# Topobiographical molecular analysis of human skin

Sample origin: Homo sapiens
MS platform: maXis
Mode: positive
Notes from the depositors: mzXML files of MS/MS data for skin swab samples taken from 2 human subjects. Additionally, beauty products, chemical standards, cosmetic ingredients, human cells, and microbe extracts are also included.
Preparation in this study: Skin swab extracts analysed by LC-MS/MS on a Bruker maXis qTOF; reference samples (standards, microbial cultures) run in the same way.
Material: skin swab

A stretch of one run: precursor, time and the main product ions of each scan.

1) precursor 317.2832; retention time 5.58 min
95.078 : 6
100.053 : 6
105.034 : 27
106.039 : 8
111.123 : 6
123.115 : 5
126.098 : 6
127.116 : 7
129.036 : 7
137.128 : 8
148.837 : 6
149.060 : 100
150.064 : 26
151.069 : 6
155.141 : 10
167.036 : 7
173.122 : 8
184.141 : 6
207.175 : 12
245.223 : 15
262.114 : 6
279.190 : 6
280.205 : 6
281.243 : 9
283.052 : 6
291.110 : 6
297.300 : 14
301.684 : 5

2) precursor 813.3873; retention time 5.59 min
91.054 : 51
95.088 : 41
105.070 : 49
119.085 : 55
163.107 : 61
167.087 : 42
169.103 : 57
172.121 : 46
183.114 : 57
195.116 : 52
208.123 : 62
223.145 : 58
238.131 : 42
251.175 : 97
252.181 : 72
297.194 : 55
311.197 : 75
393.213 : 42
396.226 : 52
453.221 : 100
504.348 : 43
513.252 : 43
573.267 : 54
633.272 : 51
637.280 : 42
733.348 : 84
809.374 : 57
810.404 : 43

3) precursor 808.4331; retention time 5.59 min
128.063 : 39
129.068 : 30
145.102 : 19
152.061 : 18
157.097 : 18
167.086 : 20
169.096 : 17
171.118 : 20
181.101 : 32
183.116 : 27
195.117 : 18
242.201 : 16
251.177 : 42
289.125 : 16
311.200 : 21
314.101 : 19
333.215 : 22
371.223 : 49
431.244 : 56
475.107 : 16
491.266 : 25
507.609 : 21
671.330 : 42
672.340 : 16
729.077 : 16
731.347 : 100
732.351 : 49
733.349 : 28

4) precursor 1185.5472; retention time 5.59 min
107.048 : 33
131.087 : 34
145.101 : 38
165.068 : 32
205.097 : 30
219.115 : 37
245.132 : 38
247.150 : 43
273.159 : 34
341.226 : 35
443.254 : 50
503.271 : 30
706.315 : 28
765.351 : 57
825.361 : 53
885.392 : 54
945.410 : 100
946.400 : 43
983.434 : 29
1005.425 : 67
1006.437 : 35
1007.406 : 31
1065.444 : 60
1067.471 : 29
1068.529 : 35
1126.476 : 39
1181.541 : 74
1182.547 : 45

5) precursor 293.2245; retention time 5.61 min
91.054 : 9
95.049 : 14
106.075 : 10
107.050 : 8
117.069 : 8
135.121 : 8
139.111 : 8
141.096 : 8
149.094 : 9
151.111 : 100
152.114 : 21
177.128 : 37
203.178 : 10
210.130 : 9
219.207 : 8
223.129 : 15
229.207 : 11
247.205 : 11
255.147 : 11
257.126 : 8
257.183 : 12
260.148 : 9
274.151 : 10
275.200 : 19
276.205 : 11
277.169 : 12
277.216 : 12
291.191 : 13

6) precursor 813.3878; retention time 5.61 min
105.067 : 50
109.064 : 48
115.053 : 40
117.068 : 74
119.086 : 69
131.085 : 100
156.089 : 40
157.102 : 63
170.108 : 39
181.105 : 53
193.123 : 39
195.118 : 66
203.116 : 50
209.126 : 56
209.151 : 39
219.139 : 40
309.214 : 50
311.196 : 50
371.070 : 55
453.232 : 58
514.250 : 47
573.266 : 47
574.330 : 42
633.291 : 60
634.301 : 40
709.051 : 42
732.343 : 73
748.816 : 42

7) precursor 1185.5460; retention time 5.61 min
117.071 : 70
167.083 : 49
193.101 : 43
197.132 : 43
209.131 : 65
217.099 : 49
235.109 : 51
563.303 : 46
623.344 : 46
645.302 : 56
765.337 : 43
766.338 : 46
825.362 : 85
826.369 : 51
885.381 : 48
886.388 : 43
945.413 : 93
947.418 : 49
1005.422 : 100
1006.426 : 100
1007.432 : 47
1065.450 : 81
1066.448 : 79
1067.431 : 47
1125.473 : 72
1126.479 : 47
1181.534 : 65
1182.548 : 64

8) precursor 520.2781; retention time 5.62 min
105.034 : 32
117.091 : 29
119.087 : 12
121.098 : 8
149.025 : 15
155.082 : 8
162.065 : 8
163.075 : 100
165.089 : 9
183.112 : 8
185.017 : 12
218.025 : 9
221.117 : 26
222.124 : 10
225.042 : 8
237.113 : 9
239.134 : 11
255.093 : 8
261.109 : 17
265.108 : 14
277.138 : 9
323.117 : 9
323.146 : 11
368.176 : 8
369.136 : 14
427.177 : 9
498.500 : 17
503.228 : 12

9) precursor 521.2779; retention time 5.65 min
113.062 : 19
149.021 : 19
163.076 : 100
170.983 : 18
207.060 : 28
208.114 : 19
213.129 : 19
221.193 : 19
239.129 : 19
251.189 : 25
265.108 : 36
291.190 : 27
305.098 : 43
324.185 : 20
369.131 : 59
372.182 : 26
384.230 : 22
393.677 : 22
403.169 : 33
409.127 : 24
423.314 : 21
442.150 : 19
485.341 : 19
487.263 : 21
503.225 : 60
503.330 : 22
504.233 : 59
519.306 : 35

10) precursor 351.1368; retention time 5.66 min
116.062 : 59
117.056 : 51
119.052 : 64
121.103 : 62
145.098 : 54
147.112 : 49
149.041 : 49
156.890 : 51
161.122 : 51
163.110 : 49
191.102 : 49
207.134 : 59
223.125 : 51
263.076 : 56
267.165 : 54
277.122 : 54
279.138 : 69
281.168 : 51
295.153 : 54
297.238 : 56
311.217 : 51
320.105 : 51
325.177 : 100
327.159 : 56
327.188 : 56
331.189 : 51
332.232 : 56
349.198 : 79

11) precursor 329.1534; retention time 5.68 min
91.059 : 7
92.009 : 8
92.053 : 6
99.045 : 7
105.033 : 23
119.050 : 22
120.051 : 7
135.116 : 8
143.994 : 7
149.060 : 100
149.085 : 7
163.076 : 25
164.078 : 26
201.769 : 7
233.007 : 8
238.121 : 8
238.216 : 6
242.210 : 8
243.090 : 8
249.041 : 6
261.111 : 7
263.039 : 6
283.209 : 6
286.285 : 6
293.210 : 13
294.229 : 6
295.222 : 10
311.187 : 6

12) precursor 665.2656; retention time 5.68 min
121.068 : 7
142.989 : 6
145.106 : 7
201.007 : 6
207.120 : 6
223.101 : 7
268.149 : 6
274.144 : 8
293.054 : 7
301.168 : 6
305.185 : 7
308.124 : 6
335.145 : 7
337.104 : 60
338.110 : 20
351.121 : 100
352.122 : 39
367.147 : 6
417.659 : 7
448.073 : 6
448.287 : 7
456.195 : 6
500.297 : 6
527.209 : 7
584.245 : 6
629.424 : 7
633.110 : 6
660.353 : 6
